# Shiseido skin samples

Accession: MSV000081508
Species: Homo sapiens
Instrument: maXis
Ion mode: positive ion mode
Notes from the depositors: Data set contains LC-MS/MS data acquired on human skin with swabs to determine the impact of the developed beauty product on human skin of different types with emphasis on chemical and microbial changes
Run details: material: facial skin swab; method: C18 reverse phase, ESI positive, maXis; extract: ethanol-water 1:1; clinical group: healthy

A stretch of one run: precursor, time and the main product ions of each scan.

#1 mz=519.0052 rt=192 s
Mass	131.0446	133.0848	174.0359	395.4872	498.5000	499.9599	502.5115	507.4964	516.2604	516.7704
Rel. Int.	17	17	18	21	42	18	22	100	72	28

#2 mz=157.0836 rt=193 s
Mass	102.9692	116.0719	120.9652	138.9931	142.9829	154.9981	157.0844
Rel. Int.	11	6	12	18	13	14	100

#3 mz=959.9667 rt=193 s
Mass	153.0640	157.0465	209.1115	392.2071	442.9848	477.2868	811.2136	949.9803	957.9811	959.9700
Rel. Int.	22	19	18	18	17	20	19	26	28	100

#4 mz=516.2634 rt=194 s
Mass	133.0874	177.1158	364.0672	385.4737	421.0871	436.2287	448.8827	499.0194	507.4949	516.2682
Rel. Int.	100	76	64	57	57	67	54	57	77	76

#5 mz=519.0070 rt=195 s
Mass	95.0097	392.6808	395.4778	425.9623	498.4886	499.0012	507.5002	508.0016	516.7697	517.2719
Rel. Int.	68	55	65	50	86	64	100	65	82	54

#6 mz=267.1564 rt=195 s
Mass	173.1307	174.9684	175.0973	216.9149	233.1572	248.1377	249.0004	249.1034	265.1486	267.1593
Rel. Int.	21	19	17	23	16	19	19	18	26	100

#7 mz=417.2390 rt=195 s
Mass	89.0616	133.0863	175.1472	177.1114	226.8950	233.0762	233.1013	283.1739	415.1970	415.2626
Rel. Int.	45	100	13	22	16	59	12	18	13	19

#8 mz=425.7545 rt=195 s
Mass	133.0860	177.1110	189.0617	247.8709	276.1498	336.9102	403.2165	417.2407	424.1196	424.1989
Rel. Int.	65	100	32	31	30	30	42	44	31	33

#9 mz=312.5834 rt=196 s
Mass	160.9942	181.0486	182.0527	215.0226	249.0421	283.0281	285.0656	295.0493	296.0519	301.0725
Rel. Int.	8	100	19	33	10	16	26	44	8	62

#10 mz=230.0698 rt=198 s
Mass	105.0325	150.0677	160.9904	179.0031	201.0667	205.0742	212.0978	215.0225	225.0613	230.0678
Rel. Int.	81	88	28	38	43	25	27	80	27	100

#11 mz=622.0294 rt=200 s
Mass	243.9427	249.1442	292.9424	355.2182	357.0772	400.9605	478.0206	498.4381	599.7734	622.0303
Rel. Int.	6	8	5	5	6	5	12	5	6	100

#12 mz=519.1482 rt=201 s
Mass	127.0412	129.1030	454.0696	498.4996	503.3029	507.5018	507.6117	508.0221	513.6953	519.1516
Rel. Int.	18	15	15	43	20	100	15	23	24	27

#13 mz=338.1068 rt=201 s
Mass	149.0598	206.0535	207.1395	236.0933	284.8770	286.0695	303.1781	317.0710	323.2994	325.1410
Rel. Int.	69	98	59	100	67	70	74	68	64	72

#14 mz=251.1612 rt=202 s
Mass	173.9365	174.0687	197.0182	198.9387	205.0797	211.0882	222.9466	225.0396	234.9513	251.1610
Rel. Int.	5	4	4	17	5	4	4	5	32	100

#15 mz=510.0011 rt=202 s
Mass	142.0546	372.8038	414.0439	477.2335	480.4745	491.0590	498.4936	499.4882	507.5000	508.0125
Rel. Int.	15	14	14	14	23	15	60	18	100	23

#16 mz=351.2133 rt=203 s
Mass	101.0569	257.1272	258.9283	284.0815	293.1678	302.1468	318.2083	334.2023	349.1942	351.2144
Rel. Int.	4	4	4	3	6	4	4	5	5	100

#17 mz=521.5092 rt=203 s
Mass	330.9642	453.9433	491.2598	491.7619	498.4951	502.2526	507.4984	507.9991	518.2693	519.0097
Rel. Int.	13	14	45	25	45	20	100	19	16	17

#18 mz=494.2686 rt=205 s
Mass	83.0657	89.0625	133.0856	177.1083	183.0616	345.9551	442.9903	491.2636	491.7924	494.2719
Rel. Int.	5	9	8	6	5	5	5	13	4	100

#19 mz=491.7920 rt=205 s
Mass	124.0803	133.0979	187.0872	188.1032	259.1582	346.8118	365.6812	440.8336	483.2678	489.2451
Rel. Int.	67	100	69	100	72	61	60	71	64	60

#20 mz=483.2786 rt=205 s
Mass	89.0574	133.0870	188.1044	225.1111	274.0813	315.1647	399.1646	410.8293	463.9627	464.8525
Rel. Int.	84	100	45	49	37	40	42	40	67	33

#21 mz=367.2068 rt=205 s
Mass	125.1374	251.1248	251.1599	267.1222	293.1388	307.1537	353.9944	365.1273	365.1958	367.2110
Rel. Int.	14	71	16	13	13	20	15	20	25	100

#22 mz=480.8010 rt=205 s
Mass	133.0848	137.0586	151.0434	181.0811	199.1276	221.1384	327.1982	349.1800	479.2195	479.2809
Rel. Int.	67	56	52	54	50	100	61	57	75	87

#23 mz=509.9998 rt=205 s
Mass	110.0714	199.1184	274.1718	333.0663	365.1422	408.2058	498.4904	502.8201	507.4886	507.5324
Rel. Int.	47	44	46	50	41	46	65	56	100	46

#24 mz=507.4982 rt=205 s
Mass	89.0606	166.0931	177.1089	243.1305	267.1547	331.1744	488.1970	498.4926	498.9975	507.4991
Rel. Int.	57	38	43	38	38	39	37	82	49	100

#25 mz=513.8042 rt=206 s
Mass	87.0421	89.0590	90.0629	133.0862	177.1116	221.1438	283.1788	461.2697	505.3026	505.7863
Rel. Int.	28	22	21	95	100	41	27	21	45	32

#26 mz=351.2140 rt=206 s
Mass	196.0850	207.0493	251.1328	262.1189	277.0968	293.1432	321.1260	333.0679	349.2004	351.2153
Rel. Int.	9	6	9	6	7	6	6	8	8	100

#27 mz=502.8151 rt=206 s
Mass	89.0586	133.0867	155.0980	177.1138	178.1186	232.1329	239.1467	283.1763	323.1294	497.4883
Rel. Int.	32	100	13	37	11	12	9	10	8	9

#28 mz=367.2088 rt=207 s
Mass	211.0190	240.0959	251.1250	307.1875	309.1814	330.1775	334.0098	365.1637	365.1995	367.2115
Rel. Int.	12	19	34	12	15	13	13	25	39	100

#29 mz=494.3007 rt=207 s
Mass	89.0610	133.0856	134.0875	152.0635	177.1127	202.0719	221.1362	265.1651	332.3911	462.1350
Rel. Int.	100	70	27	15	33	20	46	20	16	16

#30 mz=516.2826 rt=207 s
Mass	177.1140	211.1723	498.4868	505.2846	507.4902	513.2692	513.7797	514.2943	514.7720	516.2802
Rel. Int.	18	23	13	22	19	20	16	11	13	100

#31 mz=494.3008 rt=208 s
Mass	123.1146	124.0830	133.0867	151.0348	175.0963	310.0724	328.2104	439.0376	455.1544	492.1171
Rel. Int.	25	29	100	32	30	26	31	25	30	28

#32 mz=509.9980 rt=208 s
Mass	133.0927	195.1286	215.0324	263.1289	278.0514	315.1270	378.1523	454.9283	498.4912	507.5000
Rel. Int.	23	18	18	25	19	18	18	21	80	100

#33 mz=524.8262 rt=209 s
Mass	89.0594	133.0857	177.1118	181.0483	199.1238	221.1386	254.1439	283.1717	327.2059	524.8188
Rel. Int.	50	100	69	30	20	20	17	15	23	17

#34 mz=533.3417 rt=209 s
Mass	89.0611	133.0855	177.1102	243.1525	524.8267	525.3182	525.8331	527.3049	527.8058	528.3007
Rel. Int.	47	100	75	19	33	17	25	52	38	18

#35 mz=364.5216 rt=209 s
Mass	119.0816	133.0850	143.1120	240.1083	242.9035	245.1589	263.0815	303.2252	317.1678	347.2296
Rel. Int.	87	94	100	68	86	73	75	72	88	69

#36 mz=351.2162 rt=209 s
Mass	133.0874	134.0564	171.9276	210.0647	219.0866	231.0500	249.1060	295.1885	349.2027	351.2146
Rel. Int.	17	10	10	10	12	11	13	11	43	100

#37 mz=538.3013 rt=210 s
Mass	89.0596	133.0867	155.0964	175.0955	177.1121	199.1299	221.1381	527.8058	536.2988	538.2971
Rel. Int.	62	98	12	11	47	17	30	18	14	100

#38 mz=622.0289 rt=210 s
Mass	226.9248	247.9296	325.1042	331.9543	388.6960	450.3271	534.7029	540.0044	619.3332	622.0294
Rel. Int.	11	9	10	10	9	10	10	17	9	100

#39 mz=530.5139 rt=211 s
Mass	134.0417	169.0579	181.0561	260.9457	294.9927	413.1125	415.0759	498.1784	498.4959	505.5869
Rel. Int.	83	77	88	75	100	74	78	75	99	70

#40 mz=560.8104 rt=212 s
Mass	89.0596	133.0862	144.0776	177.1113	232.1275	265.1614	549.8205	557.7985	558.8342	560.8107
Rel. Int.	24	23	6	31	10	8	7	18	6	100

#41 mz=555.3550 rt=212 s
Mass	133.0865	151.0446	177.1124	178.1152	527.3053	535.2941	546.8458	549.3412	549.8181	553.2938
Rel. Int.	100	31	61	40	31	43	39	49	34	31

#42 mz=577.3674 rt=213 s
Mass	89.0594	133.0882	177.1114	221.1366	277.0967	342.1955	568.8510	571.3270	571.8392	577.3618
Rel. Int.	62	100	80	29	26	26	39	92	26	38

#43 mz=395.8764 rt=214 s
Mass	89.0616	133.0846	181.0667	221.1376	283.1751	353.1812	393.4599	393.8764	394.2104	395.8816
Rel. Int.	23	75	15	15	42	18	15	96	100	31

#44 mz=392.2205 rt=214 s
Mass	128.1143	166.0904	177.1092	189.0432	211.1446	217.0922	219.1125	277.1041	284.1439	309.0961
Rel. Int.	80	87	100	82	84	82	93	88	95	93

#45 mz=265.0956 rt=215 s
Mass	138.9935	160.0787	187.0168	190.1356	195.0889	212.9933	247.0861	265.0969
Rel. Int.	6	3	2	3	7	4	32	100

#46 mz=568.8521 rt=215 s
Mass	90.0638	230.1396	232.1293	238.1033	277.1333	303.1014	339.1180	564.6125	567.2733	567.3347
Rel. Int.	13	12	17	12	13	12	12	12	14	100

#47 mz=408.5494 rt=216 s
Mass	89.0600	133.0867	134.0863	155.1002	177.1125	199.1253	221.1396	283.1772	284.1770	370.8802
Rel. Int.	83	100	15	17	62	29	22	21	12	13

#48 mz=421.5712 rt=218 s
Mass	89.0607	133.0867	167.0721	177.1130	315.0842	330.1102	331.1128	383.1495	401.1596	402.1648
Rel. Int.	45	100	29	68	30	61	48	74	52	29

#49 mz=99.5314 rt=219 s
Mass	88.0224	96.0063	97.0049
Rel. Int.	100	19	78

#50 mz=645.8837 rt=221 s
Mass	87.0468	89.0604	133.0865	177.1114	221.1371	239.1531	243.1478	265.1633	283.1740	397.2414
Rel. Int.	13	41	100	64	41	13	17	15	23	13

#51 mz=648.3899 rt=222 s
Mass	89.0588	117.0900	133.0853	134.0910	155.1060	177.1130	178.1164	221.1412	283.1728	437.7387
Rel. Int.	46	24	100	32	27	68	41	28	22	20

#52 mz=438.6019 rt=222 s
Mass	89.0605	133.0860	134.0870	177.1133	188.1057	221.1336	239.1515	243.1584	283.1707	343.9230
Rel. Int.	23	100	16	28	7	12	8	8	8	10

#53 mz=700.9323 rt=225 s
Mass	89.0605	117.0901	133.0856	134.0900	177.1115	181.0504	223.1621	567.3000	699.4147	700.9329
Rel. Int.	37	23	61	26	57	100	24	24	94	39

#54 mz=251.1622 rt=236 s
Mass	191.1100	198.9281	215.1797	227.9605	229.9938	230.9304	233.1100	234.8093	234.9554	251.1611
Rel. Int.	6	5	6	5	3	5	5	1	21	100

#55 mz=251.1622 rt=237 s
Mass	149.1081	157.0190	198.9273	216.9422	234.1508	234.9496	251.1617
Rel. Int.	5	4	4	10	4	34	100

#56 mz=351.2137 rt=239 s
Mass	147.0752	163.0761	167.1119	175.0709	190.0941	295.1901	302.9029	327.1631	349.1990	351.2135
Rel. Int.	10	14	12	28	19	11	14	12	53	100

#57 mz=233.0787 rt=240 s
Mass	154.0793	175.9365	181.0484	233.0796
Rel. Int.	15	10	12	100

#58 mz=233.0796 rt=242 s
Mass	215.1664	233.0780
Rel. Int.	4	100

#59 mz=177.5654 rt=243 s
Mass	105.0356	112.9893	115.0047	121.1041	131.9722	132.8956	140.9608	146.9745	159.9667
Rel. Int.	100	24	25	35	21	13	27	4	37

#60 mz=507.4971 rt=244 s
Mass	90.0626	167.0682	261.1144	325.8705	421.7227	492.6736	498.4886	498.9926	505.2767	507.5042
Rel. Int.	31	46	38	33	37	35	85	51	69	100
